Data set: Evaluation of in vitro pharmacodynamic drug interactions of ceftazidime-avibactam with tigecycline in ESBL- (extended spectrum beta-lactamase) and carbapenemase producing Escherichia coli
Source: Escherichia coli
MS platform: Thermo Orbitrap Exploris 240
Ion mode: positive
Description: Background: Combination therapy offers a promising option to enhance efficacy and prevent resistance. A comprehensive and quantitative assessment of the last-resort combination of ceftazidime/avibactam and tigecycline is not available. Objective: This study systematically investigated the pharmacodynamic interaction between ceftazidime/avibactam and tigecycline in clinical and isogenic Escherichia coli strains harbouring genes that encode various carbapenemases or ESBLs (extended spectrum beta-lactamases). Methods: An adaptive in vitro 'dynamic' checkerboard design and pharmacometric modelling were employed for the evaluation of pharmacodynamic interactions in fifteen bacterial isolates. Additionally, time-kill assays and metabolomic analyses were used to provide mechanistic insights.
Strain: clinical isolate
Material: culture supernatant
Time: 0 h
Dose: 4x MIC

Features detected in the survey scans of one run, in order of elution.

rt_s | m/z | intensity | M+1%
361 | 681.3838 | 7.1e5 | 42
362 | 471.2922 | 2.1e6 | 23
362 | 543.3130 | 1.7e6 | 28
362 | 248.1104 | 1.4e6 | -
362 | 643.3471 | 1.0e6 | 21
362 | 358.2162 | 9.0e5 | -
362 | 61.7781 | 6.3e5 | -
362 | 201.1233 | 6.7e6 | 13
362 | 699.3403 | 6.0e6 | 28
362 | 173.1283 | 5.1e6 | 12
362 | 721.3225 | 2.4e6 | 40
362 | 358.1605 | 1.6e6 | 21
362 | 150.0534 | 1.5e6 | -
362 | 737.2962 | 8.3e5 | 53
363 | 552.2514 | 6.2e6 | 25
363 | 372.1561 | 6.1e6 | 14
363 | 471.2810 | 5.3e6 | 28
363 | 655.3144 | 3.3e6 | 33
363 | 511.2870 | 2.8e6 | 27
363 | 376.1537 | 1.1e6 | -
363 | 628.3002 | 8.8e5 | -
363 | 150.0828 | 6.9e5 | -
363 | 228.4180 | 6.8e5 | -
363 | 606.3159 | 6.7e5 | -
364 | 575.3214 | 1.6e6 | 32
364 | 677.2962 | 1.4e6 | 30
364 | 611.2878 | 8.9e5 | -
364 | 693.2700 | 7.6e5 | -
365 | 150.0605 | 6.7e6 | 8
365 | 520.2795 | 5.2e6 | 27
365 | 344.1039 | 4.7e6 | 12
365 | 378.2022 | 4.1e6 | 18
365 | 328.1299 | 2.3e6 | -
365 | 532.2795 | 2.0e6 | 33
365 | 138.0548 | 1.8e6 | -
365 | 531.2955 | 1.2e6 | -
365 | 157.0970 | 1.1e6 | -
365 | 129.1021 | 1.0e6 | -
365 | 445.2653 | 6.8e5 | -
366 | 591.3164 | 6.8e6 | 28
366 | 102.0548 | 3.7e6 | -
366 | 72.0806 | 2.3e6 | -
366 | 151.0575 | 2.1e6 | -
366 | 657.3246 | 1.4e6 | 29
366 | 667.3771 | 1.4e6 | 41
366 | 613.2981 | 1.3e6 | -
366 | 74.0599 | 1.3e6 | -
366 | 400.1865 | 1.2e6 | 27
366 | 316.1976 | 1.1e6 | -
366 | 508.2793 | 8.6e5 | -
366 | 109.0632 | 8.2e5 | -
366 | 284.1716 | 7.5e5 | -
366 | 511.2190 | 6.4e5 | -
366 | 416.1579 | 6.0e5 | -
367 | 330.2021 | 4.3e6 | 17
367 | 61.0105 | 2.4e6 | -
367 | 593.3261 | 2.3e6 | 25
367 | 138.0484 | 1.7e6 | -
367 | 505.2766 | 1.4e6 | -
367 | 320.1966 | 1.1e6 | -
367 | 519.2555 | 1.0e6 | 24
367 | 615.3702 | 1.0e6 | 23
367 | 87.0262 | 9.3e5 | -
368 | 308.1578 | 4.8e6 | 17
368 | 211.1440 | 2.7e6 | 14
368 | 287.1733 | 2.6e6 | -
368 | 183.1491 | 1.7e6 | 17
368 | 251.1137 | 1.3e6 | -
368 | 151.0552 | 1.2e6 | -
368 | 245.1495 | 1.1e6 | -
368 | 663.3705 | 7.4e5 | -
368 | 218.1207 | 6.4e5 | -
369 | 470.2969 | 2.7e6 | 24
369 | 511.3235 | 1.1e6 | 27
369 | 176.0738 | 7.8e5 | -
369 | 527.1929 | 5.9e5 | -
370 | 348.2028 | 6.7e6 | -
370 | 491.2501 | 2.4e6 | 34
370 | 352.1866 | 1.4e6 | 19
370 | 185.1283 | 1.1e6 | -
370 | 302.2072 | 7.5e5 | -
370 | 481.2056 | 6.5e5 | -
371 | 157.1334 | 3.0e6 | -
371 | 400.2189 | 2.7e6 | -
371 | 527.2819 | 1.9e6 | 26
371 | 645.3810 | 1.7e6 | 34
371 | 556.3335 | 1.2e6 | -
371 | 313.1214 | 9.9e5 | -
371 | 465.2317 | 7.6e5 | -
371 | 147.1126 | 6.8e5 | -
371 | 659.3969 | 6.2e5 | 39
372 | 443.2498 | 4.9e6 | 18
372 | 90.0548 | 2.9e6 | -
372 | 200.1029 | 2.3e6 | -
372 | 308.1238 | 7.0e5 | -
373 | 419.1446 | 4.4e6 | 20
373 | 457.2654 | 2.2e6 | 22
373 | 555.2443 | 1.3e6 | 42
373 | 683.3713 | 9.2e5 | -
373 | 375.1548 | 6.5e5 | -
